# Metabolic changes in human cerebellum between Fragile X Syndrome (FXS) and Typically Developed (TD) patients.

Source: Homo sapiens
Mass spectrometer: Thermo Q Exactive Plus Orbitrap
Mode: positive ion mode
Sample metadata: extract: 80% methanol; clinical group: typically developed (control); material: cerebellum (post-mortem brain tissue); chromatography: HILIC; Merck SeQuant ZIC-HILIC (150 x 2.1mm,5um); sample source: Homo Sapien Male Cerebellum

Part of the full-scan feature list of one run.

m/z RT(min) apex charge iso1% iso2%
139.123 0.15 6.2e5 - - -
92.037 0.18 4.2e5 - - -
115.123 0.20 1.4e6 - - -
90.092 0.25 4.4e5 - - -
171.149 0.30 3.1e6 - - -
144.982 0.30 1.5e6 - - -
171.113 0.30 1.4e6 - - -
146.980 0.30 7.0e5 - - -
88.076 0.32 4.7e6 - - -
130.159 0.32 4.0e6 - - -
122.081 0.32 2.3e6 - - -
146.980 0.40 1.0e6 - - -
88.076 0.44 4.5e6 - - -
111.092 0.44 7.9e5 - - -
113.108 0.47 4.5e6 - - -
92.037 0.57 4.3e5 - - -
139.123 0.62 4.8e5 - - -
74.097 0.66 6.1e6 - - -
111.092 0.66 8.2e5 - - -
90.092 0.66 4.9e5 - - -
95.061 0.66 3.6e5 - - -
144.982 0.69 1.7e6 - - -
146.980 0.69 7.2e5 - - -
88.076 0.71 5.0e6 - - -
131.162 0.71 7.2e5 1 4 -
130.159 0.74 7.8e6 1 0 -
115.123 0.74 1.0e6 - - -
171.113 0.79 1.3e6 - - -
171.149 0.81 3.0e6 - - -
139.123 0.81 5.0e5 - - -
104.071 0.83 3.2e5 - - -
122.081 0.86 2.7e6 - - -
92.037 0.86 4.3e5 - - -
90.092 0.86 4.3e5 - - -
95.061 0.86 4.0e5 - - -
88.076 0.93 5.2e6 - - -
113.108 0.96 5.1e6 - - -
90.092 0.96 4.7e5 - - -
122.081 0.98 2.8e6 - - -
111.092 0.98 7.4e5 - - -
104.071 1.01 3.7e5 - - -
171.113 1.08 1.3e6 - - -
74.097 1.13 5.8e6 - - -
115.123 1.15 1.0e6 - - -
122.081 1.25 2.9e6 - - -
111.092 1.35 6.6e5 - - -
113.108 1.37 4.7e6 - - -
130.159 1.37 2.1e6 - - -
139.123 1.37 4.5e5 - - -
104.071 1.37 3.5e5 - - -
144.982 1.40 1.1e6 1 4 42
122.081 1.42 3.1e6 - - -
115.123 1.42 1.0e6 - - -
111.092 1.42 6.7e5 - - -
92.037 1.42 3.9e5 - - -
130.159 1.47 1.8e6 - - -
139.123 1.54 4.4e5 - - -
122.081 1.57 3.2e6 - - -
115.123 1.57 1.1e6 - - -
104.071 1.57 3.7e5 - - -
88.076 1.59 5.1e6 - - -
171.113 1.59 1.3e6 - - -
130.159 1.69 1.8e6 - - -
139.123 1.69 3.9e5 - - -
90.092 1.71 4.5e5 - - -
122.081 1.76 3.2e6 - - -
115.123 1.79 1.0e6 - - -
146.980 1.88 6.3e5 - - -
708.512 1.91 6.1e5 1 55 14
628.194 1.91 3.3e5 1 59 41
554.176 1.91 3.1e5 1 45 29
702.213 1.91 2.9e5 1 62 48
393.286 1.98 3.9e6 1 23 3
421.317 1.98 1.3e6 1 23 -
376.259 1.98 1.2e6 1 19 3
449.348 1.98 2.7e5 1 24 -
460.269 2.03 7.5e5 1 29 -
415.211 2.03 4.9e5 1 22 -
432.238 2.03 3.4e5 1 30 -
92.037 2.08 4.0e5 - - -
183.078 2.10 4.0e5 - - -
104.071 2.15 3.7e5 - - -
122.081 2.18 3.3e6 - - -
171.149 2.25 2.9e6 - - -
496.340 2.25 6.5e5 1 33 5
90.092 2.27 4.3e5 - - -
136.022 2.27 2.7e5 - - -
144.982 2.30 4.5e6 - - -
92.037 2.30 4.0e5 - - -
115.123 2.35 1.1e6 - - -
279.170 2.35 2.7e5 1 18 -
171.149 2.37 3.0e6 - - -
111.092 2.37 7.3e5 - - -
244.191 2.37 6.8e5 1 14 9
226.180 2.37 5.6e5 1 13 -
118.086 2.37 5.6e5 - - -
139.123 2.37 5.1e5 - - -
289.248 2.37 3.1e5 - - -
95.061 2.40 3.4e5 - - -
88.076 2.42 4.9e6 - - -
